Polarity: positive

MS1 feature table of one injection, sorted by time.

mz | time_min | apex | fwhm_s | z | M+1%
622.384 | 7.08 | 3.2e3 | 3 | - | -
473.346 | 7.09 | 1.1e4 | 3 | 1 | 19
396.382 | 7.09 | 4.1e3 | 3 | 1 | 26
355.281 | 7.09 | 3.3e3 | 4 | 1 | 37
407.335 | 7.10 | 8.4e3 | 3 | - | -
475.278 | 7.10 | 2.6e3 | 7 | - | -
429.318 | 7.10 | 1.6e4 | 3 | 1 | 19
424.362 | 7.10 | 7.9e3 | 3 | 1 | 19
475.284 | 7.10 | 3.0e3 | 6 | - | -
627.535 | 7.11 | 4.9e3 | 4 | - | -
385.293 | 7.11 | 1.4e4 | 3 | 1 | 19
363.311 | 7.11 | 9.3e3 | 3 | - | -
214.918 | 7.11 | 8.5e3 | 9 | - | -
143.996 | 7.11 | 4.5e3 | 3 | - | -
408.366 | 7.11 | 2.9e3 | 3 | - | -
570.470 | 7.12 | 1.2e4 | 3 | 1 | 30
341.265 | 7.12 | 1.2e4 | 2 | - | -
297.239 | 7.12 | 4.2e3 | 3 | - | -
128.018 | 7.12 | 3.6e3 | 23 | - | -
255.942 | 7.12 | 2.9e3 | 4 | - | -
367.320 | 7.13 | 1.0e4 | 3 | 1 | 25
84.960 | 7.13 | 9.1e3 | 21 | - | -
273.646 | 7.13 | 1.4e4 | 4 | 2 | 29
490.328 | 7.13 | 1.1e4 | 3 | - | -
503.244 | 7.13 | 7.7e3 | 3 | - | -
508.568 | 7.13 | 3.4e3 | 2 | - | -
125.087 | 7.14 | 6.1e3 | 6 | - | -
425.266 | 7.14 | 1.2e4 | 3 | - | -
255.945 | 7.14 | 2.6e3 | 2 | - | -
403.282 | 7.15 | 6.4e3 | 3 | 1 | 25
588.341 | 7.15 | 3.1e3 | 3 | - | -
550.624 | 7.15 | 4.3e3 | 2 | - | -
311.256 | 7.15 | 2.9e3 | 3 | - | -
538.341 | 7.15 | 2.7e3 | 3 | - | -
634.338 | 7.16 | 4.8e3 | 4 | 1 | 36
450.309 | 7.16 | 5.5e3 | 2 | - | -
488.358 | 7.17 | 1.8e4 | 7 | - | -
225.911 | 7.17 | 7.2e3 | 14 | - | -
472.360 | 7.17 | 3.2e3 | 10 | - | -
217.104 | 7.18 | 5.1e3 | 3 | - | -
504.342 | 7.18 | 3.7e3 | 2 | 1 | 32
371.264 | 7.18 | 1.1e4 | 30 | 2 | 48
399.769 | 7.18 | 1.1e4 | 30 | 1 | 18
167.012 | 7.18 | 5.0e3 | 9 | - | -
185.115 | 7.18 | 4.8e3 | 30 | - | -
706.526 | 7.18 | 4.0e3 | 4 | 1 | 37
425.213 | 7.18 | 3.6e3 | 22 | - | -
564.261 | 7.20 | 9.1e3 | 8 | - | -
359.151 | 7.21 | 6.5e3 | 2 | 1 | 22
285.221 | 7.21 | 6.3e3 | 3 | - | -
527.317 | 7.21 | 1.8e4 | 9 | - | -
341.304 | 7.21 | 1.3e4 | 12 | - | -
549.299 | 7.21 | 4.4e3 | 12 | - | -
325.201 | 7.21 | 3.3e3 | 3 | - | -
282.635 | 7.22 | 1.1e4 | 8 | 2 | 44
300.289 | 7.22 | 5.3e3 | 3 | 1 | 21
567.272 | 7.22 | 5.1e3 | 4 | - | -
632.436 | 7.22 | 3.7e3 | 4 | 1 | 31
741.529 | 7.22 | 3.3e3 | 5 | - | -
565.264 | 7.22 | 2.9e3 | 7 | - | -
666.474 | 7.22 | 2.8e3 | 26 | - | -
735.416 | 7.22 | 1.9e4 | 3 | 1 | 36
867.540 | 7.22 | 1.4e4 | 4 | 1 | 39
828.549 | 7.22 | 1.1e4 | 5 | - | -
312.327 | 7.22 | 1.1e4 | 4 | 1 | 22
484.248 | 7.22 | 1.0e4 | 3 | - | -
832.579 | 7.22 | 7.5e3 | 7 | 1 | 41
798.538 | 7.22 | 6.7e3 | 4 | 1 | 28
261.643 | 7.22 | 5.9e3 | 3 | - | -
450.326 | 7.22 | 5.3e3 | 2 | 1 | 26
265.166 | 7.22 | 4.4e3 | 4 | 2 | 53
790.549 | 7.22 | 3.9e3 | 9 | - | -
742.531 | 7.22 | 3.8e3 | 11 | - | -
893.553 | 7.22 | 3.6e3 | 4 | 1 | 48
632.427 | 7.22 | 3.3e3 | 3 | 2 | 71
865.524 | 7.22 | 3.2e3 | 4 | 1 | 61
766.568 | 7.22 | 2.8e3 | 2 | - | -
522.248 | 7.23 | 1.7e4 | 4 | 1 | 28
445.269 | 7.23 | 1.6e4 | 3 | 1 | 22
312.324 | 7.23 | 1.1e4 | 3 | 1 | 21
448.318 | 7.23 | 1.0e4 | 3 | - | -
969.594 | 7.23 | 7.0e3 | 3 | 1 | 42
392.292 | 7.23 | 7.0e3 | 4 | 1 | 20
534.302 | 7.23 | 6.9e3 | 3 | 1 | 36
502.259 | 7.23 | 6.1e3 | 3 | - | -
261.646 | 7.23 | 5.6e3 | 3 | - | -
488.538 | 7.23 | 5.3e3 | 2 | - | -
282.143 | 7.23 | 5.1e3 | 3 | - | -
467.933 | 7.23 | 5.1e3 | 2 | - | -
477.313 | 7.23 | 5.0e3 | 3 | 2 | 54
271.616 | 7.23 | 3.8e3 | 3 | - | -
893.561 | 7.23 | 3.7e3 | 3 | 1 | 47
244.651 | 7.23 | 3.6e3 | 4 | 2 | 52
931.646 | 7.23 | 3.3e3 | 3 | 1 | 40
528.319 | 7.23 | 3.0e3 | 8 | - | -
274.171 | 7.23 | 2.8e3 | 3 | - | -
604.198 | 7.23 | 2.7e3 | 2 | - | -
388.392 | 7.24 | 5.5e3 | 3 | 1 | 31
244.654 | 7.24 | 3.4e3 | 3 | - | -
751.398 | 7.24 | 2.9e3 | 3 | 1 | 43
863.508 | 7.24 | 2.9e3 | 4 | 1 | 45
530.358 | 7.24 | 8.6e3 | 3 | 1 | 24
342.308 | 7.24 | 2.9e3 | 12 | - | -
733.402 | 7.25 | 7.3e3 | 3 | 1 | 37
401.265 | 7.25 | 8.9e3 | 3 | 1 | 24
274.673 | 7.25 | 4.5e3 | 3 | 2 | 34
287.236 | 7.25 | 2.6e3 | 3 | - | -
379.283 | 7.26 | 1.3e4 | 3 | 1 | 24
209.119 | 7.26 | 6.3e3 | 3 | 2 | 31
445.122 | 7.27 | 4.6e3 | 3 | - | -
282.281 | 7.27 | 3.4e3 | 3 | - | -
496.338 | 7.28 | 5.0e3 | 4 | - | -
354.292 | 7.28 | 3.4e3 | 3 | - | -
412.774 | 7.28 | 3.7e3 | 2 | - | -
125.086 | 7.29 | 6.4e3 | 5 | - | -
538.385 | 7.30 | 3.2e3 | 2 | - | -
751.411 | 7.30 | 5.2e3 | 3 | - | -
372.269 | 7.30 | 2.9e3 | 5 | - | -
626.404 | 7.30 | 2.8e3 | 3 | 1 | 38
790.574 | 7.31 | 4.8e3 | 2 | - | -
400.273 | 7.31 | 4.8e3 | 25 | - | -
265.650 | 7.31 | 4.6e3 | 2 | 2 | 33
514.327 | 7.32 | 1.6e4 | 3 | 1 | 25
166.102 | 7.32 | 2.8e3 | 3 | - | -
340.392 | 7.33 | 1.7e4 | 3 | - | -
263.237 | 7.33 | 9.5e3 | 3 | - | -
337.272 | 7.33 | 9.5e3 | 3 | - | -
377.265 | 7.33 | 8.9e3 | 3 | 1 | 24
534.353 | 7.33 | 7.3e3 | 3 | 1 | 25
439.236 | 7.33 | 6.4e3 | 3 | 1 | 24
746.570 | 7.33 | 9.6e3 | 3 | - | -
534.361 | 7.33 | 6.0e3 | 5 | - | -
355.283 | 7.33 | 6.0e3 | 5 | - | -
245.227 | 7.33 | 5.2e3 | 3 | - | -
536.409 | 7.33 | 4.5e3 | 3 | - | -
606.554 | 7.33 | 2.8e3 | 19 | - | -
554.481 | 7.34 | 6.7e3 | 3 | 1 | 31
508.438 | 7.34 | 4.4e3 | 3 | 1 | 31
317.177 | 7.34 | 3.1e3 | 3 | - | -
279.233 | 7.35 | 9.0e3 | 4 | 1 | 20
186.981 | 7.35 | 3.3e3 | 30 | - | -
125.083 | 7.36 | 6.8e3 | 19 | - | -
538.337 | 7.36 | 3.2e3 | 3 | - | -
362.241 | 7.36 | 3.1e3 | 28 | - | -
742.540 | 7.36 | 3.0e3 | 2 | - | -
702.534 | 7.36 | 8.9e3 | 3 | - | -
133.063 | 7.36 | 3.5e3 | 32 | - | -
225.911 | 7.37 | 5.9e3 | 15 | - | -
398.761 | 7.37 | 3.0e3 | 35 | - | -
344.259 | 7.37 | 2.9e3 | 4 | - | -
326.305 | 7.37 | 3.9e3 | 5 | 1 | 20
167.986 | 7.37 | 2.8e3 | 68 | - | -
575.504 | 7.37 | 2.6e3 | 20 | - | -
658.508 | 7.38 | 9.9e3 | 3 | 1 | 32
504.341 | 7.38 | 4.7e3 | 7 | - | -
663.463 | 7.38 | 2.6e3 | 3 | - | -
143.959 | 7.39 | 5.4e3 | 26 | - | -
148.087 | 7.39 | 2.7e3 | 30 | - | -
354.286 | 7.39 | 3.8e3 | 13 | - | -
400.769 | 7.39 | 2.7e3 | 15 | - | -
461.282 | 7.39 | 2.7e3 | 5 | - | -
361.234 | 7.40 | 1.1e4 | 29 | 1 | 30
184.985 | 7.40 | 7.2e3 | 29 | - | -
614.483 | 7.40 | 1.3e4 | 3 | 1 | 33
217.107 | 7.40 | 5.3e3 | 3 | - | -
619.436 | 7.40 | 3.1e3 | 3 | - | -
735.417 | 7.41 | 1.4e4 | 2 | 1 | 40
496.338 | 7.41 | 1.0e4 | 3 | 1 | 25
478.327 | 7.41 | 1.0e4 | 29 | - | -
134.117 | 7.41 | 3.4e3 | 30 | - | -
428.333 | 7.41 | 4.4e3 | 23 | - | -
149.081 | 7.41 | 3.9e3 | 29 | - | -
383.203 | 7.41 | 3.0e3 | 6 | - | -
337.104 | 7.42 | 3.4e3 | 29 | - | -
280.098 | 7.42 | 2.7e3 | 7 | - | -
570.456 | 7.43 | 1.5e4 | 3 | 1 | 27
575.411 | 7.43 | 3.8e3 | 2 | - | -
538.385 | 7.43 | 9.1e3 | 3 | 1 | 25
560.374 | 7.44 | 4.3e3 | 4 | 1 | 30
578.515 | 7.44 | 3.4e3 | 34 | - | -
515.356 | 7.45 | 2.7e3 | 48 | - | -
526.430 | 7.46 | 1.4e4 | 3 | 1 | 28
531.386 | 7.46 | 5.4e3 | 3 | - | -
247.167 | 7.46 | 3.4e3 | 5 | - | -
351.218 | 7.46 | 1.6e4 | 3 | 1 | 32
293.225 | 7.46 | 9.0e3 | 3 | 1 | 25
435.180 | 7.46 | 6.6e3 | 3 | 1 | 28
811.598 | 7.46 | 5.4e3 | 21 | - | -
383.165 | 7.46 | 4.9e3 | 2 | 1 | 23
182.962 | 7.46 | 3.5e3 | 59 | - | -
259.166 | 7.46 | 3.5e3 | 2 | - | -
794.593 | 7.46 | 3.0e3 | 5 | - | -
752.520 | 7.47 | 1.8e4 | 11 | 1 | 36
518.360 | 7.47 | 1.6e4 | 4 | 1 | 25
754.535 | 7.47 | 6.5e3 | 10 | 1 | 26
744.573 | 7.47 | 4.9e3 | 2 | - | -
128.062 | 7.47 | 2.9e3 | 2 | - | -
452.169 | 7.47 | 2.8e3 | 3 | - | -
269.227 | 7.47 | 2.7e3 | 4 | - | -
717.411 | 7.47 | 2.7e3 | 2 | 1 | 48
389.167 | 7.47 | 2.7e3 | 2 | - | -
245.151 | 7.47 | 2.6e3 | 3 | - | -
374.211 | 7.47 | 8.8e3 | 3 | - | -
383.278 | 7.47 | 3.6e3 | 17 | - | -
453.161 | 7.47 | 3.0e3 | 5 | - | -
480.344 | 7.48 | 1.1e4 | 4 | 1 | 23
482.406 | 7.48 | 1.1e4 | 3 | 1 | 24
487.358 | 7.48 | 7.6e3 | 3 | - | -
502.329 | 7.48 | 3.2e3 | 10 | 1 | 31
397.754 | 7.48 | 3.0e3 | 31 | - | -
562.425 | 7.49 | 2.8e3 | 3 | - | -
443.334 | 7.49 | 1.0e4 | 3 | - | -
438.379 | 7.49 | 4.9e3 | 3 | 1 | 22
546.484 | 7.49 | 4.5e3 | 18 | - | -
378.300 | 7.49 | 4.5e3 | 5 | - | -
679.418 | 7.49 | 4.2e3 | 3 | 1 | 44
491.274 | 7.50 | 5.5e3 | 3 | - | -
142.979 | 7.50 | 4.5e3 | 3 | - | -
421.352 | 7.50 | 3.9e3 | 3 | - | -
338.339 | 7.50 | 3.3e3 | 19 | - | -
460.270 | 7.50 | 2.6e3 | 27 | - | -
399.310 | 7.50 | 8.3e3 | 3 | - | -
377.322 | 7.50 | 4.9e3 | 3 | - | -
504.342 | 7.50 | 4.6e3 | 7 | 1 | 35
241.885 | 7.51 | 6.6e3 | 2 | - | -
280.097 | 7.51 | 5.9e3 | 7 | - | -
319.197 | 7.51 | 4.6e3 | 1 | - | -
151.035 | 7.51 | 4.4e3 | 2 | - | -
132.055 | 7.51 | 2.9e3 | 3 | - | -
256.263 | 7.51 | 1.3e4 | 4 | 1 | 17
215.092 | 7.51 | 4.5e3 | 128 | - | -
868.542 | 7.51 | 3.0e3 | 8 | - | -
284.910 | 7.51 | 2.8e3 | 6 | - | -
355.283 | 7.52 | 6.6e3 | 4 | 1 | 32
413.270 | 7.52 | 6.5e3 | 28 | - | -
166.106 | 7.52 | 3.2e3 | 18 | - | -
423.769 | 7.52 | 2.7e3 | 29 | 1 | 41
744.560 | 7.52 | 5.0e3 | 4 | - | -
343.286 | 7.53 | 1.3e4 | 18 | - | -
428.336 | 7.53 | 4.5e3 | 5 | - | -
403.282 | 7.53 | 3.3e3 | 2 | - | -
359.241 | 7.53 | 3.2e3 | 19 | - | -
381.299 | 7.54 | 5.8e3 | 3 | - | -
310.308 | 7.54 | 3.0e3 | 7 | - | -
237.219 | 7.54 | 1.5e4 | 3 | 1 | 16
219.210 | 7.54 | 5.6e3 | 3 | - | -
352.177 | 7.54 | 5.4e3 | 3 | - | -
311.150 | 7.54 | 5.1e3 | 2 | - | -
735.671 | 7.55 | 1.7e4 | 2 | - | -
755.488 | 7.55 | 4.3e3 | 2 | - | -
602.418 | 7.55 | 2.6e3 | 3 | - | -
742.775 | 7.56 | 1.4e4 | 1 | - | -
796.546 | 7.56 | 1.0e4 | 2 | 1 | 41
377.186 | 7.56 | 2.0e4 | 3 | 2 | 44
159.076 | 7.56 | 1.8e4 | 2 | - | -
721.186 | 7.56 | 1.7e4 | 3 | - | -
753.359 | 7.56 | 1.1e4 | 2 | 1 | 34
378.185 | 7.56 | 9.2e3 | 3 | 2 | 41
804.398 | 7.56 | 8.8e3 | 3 | 1 | 39
325.138 | 7.56 | 8.6e3 | 2 | 1 | 18
360.209 | 7.56 | 8.2e3 | 3 | 2 | 63
529.254 | 7.56 | 7.1e3 | 2 | 1 | 32
585.315 | 7.56 | 4.4e3 | 2 | 1 | 31
703.449 | 7.56 | 4.1e3 | 3 | - | -
369.205 | 7.56 | 3.6e3 | 2 | - | -
490.218 | 7.56 | 3.1e3 | 3 | - | -
721.558 | 7.57 | 3.1e3 | 2 | - | -
510.451 | 7.58 | 1.8e4 | 3 | 1 | 30
338.346 | 7.58 | 4.3e3 | 4 | - | -
757.373 | 7.58 | 3.4e3 | 3 | 1 | 38
712.455 | 7.58 | 2.8e3 | 3 | - | -
118.065 | 7.58 | 1.9e4 | 42 | - | -
724.519 | 7.58 | 1.5e4 | 27 | - | -
717.679 | 7.58 | 1.1e4 | 2 | - | -
185.131 | 7.58 | 4.8e3 | 1 | - | -
171.116 | 7.58 | 4.2e3 | 3 | - | -
358.165 | 7.58 | 3.3e3 | 3 | - | -
121.101 | 7.58 | 3.2e3 | 3 | - | -
703.844 | 7.58 | 3.1e3 | 3 | - | -
147.117 | 7.58 | 2.8e3 | 3 | - | -
834.595 | 7.59 | 1.6e4 | 39 | 1 | 31
359.165 | 7.59 | 1.2e4 | 4 | - | -
207.136 | 7.59 | 1.2e4 | 3 | 1 | 13
687.385 | 7.59 | 1.1e4 | 3 | 1 | 45
603.534 | 7.59 | 9.4e3 | 41 | 1 | 35
790.555 | 7.59 | 8.8e3 | 13 | 1 | 33
605.549 | 7.59 | 8.1e3 | 42 | 1 | 37
794.595 | 7.59 | 7.8e3 | 3 | 1 | 28
627.531 | 7.59 | 7.8e3 | 37 | 1 | 40
245.227 | 7.59 | 7.1e3 | 3 | - | -
769.568 | 7.59 | 7.0e3 | 4 | - | -
217.158 | 7.59 | 6.9e3 | 2 | - | -
678.504 | 7.59 | 6.8e3 | 11 | 1 | 37
700.495 | 7.59 | 6.7e3 | 3 | 1 | 37
411.178 | 7.59 | 6.5e3 | 5 | 1 | 24
128.061 | 7.59 | 6.5e3 | 3 | - | -
577.519 | 7.59 | 6.5e3 | 42 | - | -
723.493 | 7.59 | 6.4e3 | 2 | - | -
301.076 | 7.59 | 6.0e3 | 42 | 1 | 18
203.179 | 7.59 | 5.9e3 | 3 | - | -
223.170 | 7.59 | 5.6e3 | 3 | - | -
249.185 | 7.59 | 5.6e3 | 3 | - | -
115.053 | 7.59 | 5.4e3 | 3 | - | -
666.478 | 7.59 | 5.0e3 | 38 | 1 | 31
846.528 | 7.59 | 5.0e3 | 4 | - | -
764.541 | 7.59 | 4.7e3 | 5 | - | -
131.086 | 7.59 | 4.4e3 | 3 | - | -
177.164 | 7.59 | 4.3e3 | 3 | - | -
289.243 | 7.59 | 4.2e3 | 3 | - | -
796.578 | 7.59 | 4.2e3 | 1 | - | -
209.154 | 7.59 | 4.1e3 | 3 | - | -
135.117 | 7.59 | 4.0e3 | 3 | - | -
575.507 | 7.59 | 4.0e3 | 3 | - | -
346.273 | 7.59 | 4.0e3 | 3 | - | -
191.179 | 7.59 | 3.8e3 | 3 | - | -
599.500 | 7.59 | 3.7e3 | 26 | - | -
876.566 | 7.59 | 3.5e3 | 3 | 1 | 42
91.054 | 7.59 | 3.4e3 | 3 | - | -
739.392 | 7.59 | 3.4e3 | 2 | - | -
193.123 | 7.59 | 3.3e3 | 3 | - | -
161.095 | 7.59 | 3.2e3 | 3 | - | -
167.106 | 7.59 | 3.2e3 | 3 | - | -
145.100 | 7.59 | 3.0e3 | 3 | - | -
175.147 | 7.59 | 2.9e3 | 3 | - | -
105.071 | 7.59 | 2.8e3 | 3 | - | -
129.069 | 7.59 | 2.8e3 | 3 | - | -
119.086 | 7.59 | 2.8e3 | 3 | - | -
898.550 | 7.59 | 2.7e3 | 2 | - | -
782.845 | 7.59 | 2.0e4 | 3 | - | -
669.415 | 7.59 | 1.4e4 | 4 | 1 | 35
850.550 | 7.59 | 1.2e4 | 3 | 1 | 35
766.556 | 7.59 | 1.2e4 | 3 | - | -
413.265 | 7.59 | 7.9e3 | 7 | - | -
854.563 | 7.59 | 6.8e3 | 4 | 1 | 35
772.610 | 7.59 | 5.8e3 | 45 | 1 | 39
365.160 | 7.59 | 5.3e3 | 4 | - | -
802.536 | 7.59 | 5.1e3 | 4 | - | -
813.682 | 7.59 | 4.7e3 | 35 | 1 | 53
601.516 | 7.59 | 4.3e3 | 36 | 1 | 38
848.537 | 7.59 | 3.7e3 | 4 | - | -
763.602 | 7.59 | 3.5e3 | 46 | - | -
675.437 | 7.59 | 3.4e3 | 4 | - | -
189.125 | 7.59 | 3.3e3 | 4 | - | -
592.467 | 7.59 | 3.2e3 | 8 | - | -
149.094 | 7.59 | 3.1e3 | 2 | - | -
105.069 | 7.59 | 2.9e3 | 3 | - | -
151.147 | 7.59 | 2.7e3 | 3 | - | -
744.565 | 7.60 | 9.5e3 | 11 | - | -
792.575 | 7.60 | 4.4e3 | 10 | - | -
633.517 | 7.60 | 4.2e3 | 3 | - | -
718.551 | 7.60 | 3.8e3 | 4 | - | -
625.516 | 7.60 | 3.3e3 | 17 | 1 | 37
575.498 | 7.60 | 3.3e3 | 8 | - | -
720.555 | 7.60 | 2.7e3 | 6 | - | -
480.343 | 7.60 | 1.5e4 | 3 | 1 | 23
417.198 | 7.60 | 3.5e3 | 4 | - | -
502.330 | 7.60 | 3.4e3 | 5 | - | -
313.272 | 7.62 | 1.3e4 | 3 | 1 | 19
425.287 | 7.62 | 1.1e4 | 3 | 1 | 21
237.222 | 7.62 | 3.6e3 | 3 | - | -
133.064 | 7.62 | 3.2e3 | 42 | - | -
584.326 | 7.62 | 3.0e3 | 13 | - | -
343.787 | 7.63 | 6.3e3 | 46 | - | -
544.372 | 7.63 | 4.1e3 | 3 | 1 | 32
341.304 | 7.64 | 9.7e3 | 15 | - | -
565.313 | 7.64 | 5.5e3 | 13 | 1 | 31
583.323 | 7.65 | 9.1e3 | 12 | - | -
174.128 | 7.65 | 4.1e3 | 3 | - | -
428.336 | 7.65 | 3.4e3 | 6 | 1 | 31
623.314 | 7.66 | 1.7e4 | 14 | - | -
369.208 | 7.66 | 9.7e3 | 3 | - | -
437.194 | 7.66 | 4.5e3 | 14 | - | -
166.104 | 7.66 | 3.5e3 | 6 | - | -
848.630 | 7.66 | 2.7e3 | 2 | - | -
387.182 | 7.66 | 1.3e4 | 3 | 1 | 22
407.257 | 7.66 | 7.8e3 | 6 | - | -
665.459 | 7.66 | 5.4e3 | 4 | - | -
506.356 | 7.66 | 3.7e3 | 5 | 1 | 28
247.167 | 7.66 | 3.1e3 | 13 | - | -
375.226 | 7.67 | 9.6e3 | 3 | - | -
733.555 | 7.67 | 2.8e3 | 5 | - | -
447.248 | 7.68 | 9.5e3 | 11 | - | -
546.484 | 7.68 | 6.0e3 | 9 | 1 | 40
645.297 | 7.68 | 3.3e3 | 14 | - | -
624.318 | 7.68 | 4.3e3 | 15 | - | -
407.253 | 7.69 | 8.3e3 | 2 | 1 | 22
742.529 | 7.69 | 7.9e3 | 9 | - | -
246.228 | 7.69 | 6.4e3 | 3 | - | -
794.590 | 7.69 | 5.8e3 | 34 | - | -
700.492 | 7.69 | 4.7e3 | 5 | - | -
851.556 | 7.69 | 4.0e3 | 3 | - | -
344.243 | 7.69 | 3.9e3 | 4 | 1 | 36
876.570 | 7.69 | 3.2e3 | 3 | 1 | 43
360.221 | 7.69 | 3.1e3 | 3 | - | -
281.247 | 7.69 | 1.4e4 | 3 | - | -
319.194 | 7.69 | 1.3e4 | 3 | 1 | 19
325.212 | 7.69 | 8.7e3 | 3 | 1 | 17
335.163 | 7.69 | 6.9e3 | 4 | 1 | 19
769.574 | 7.69 | 6.5e3 | 13 | 1 | 61
723.497 | 7.69 | 5.5e3 | 18 | - | -
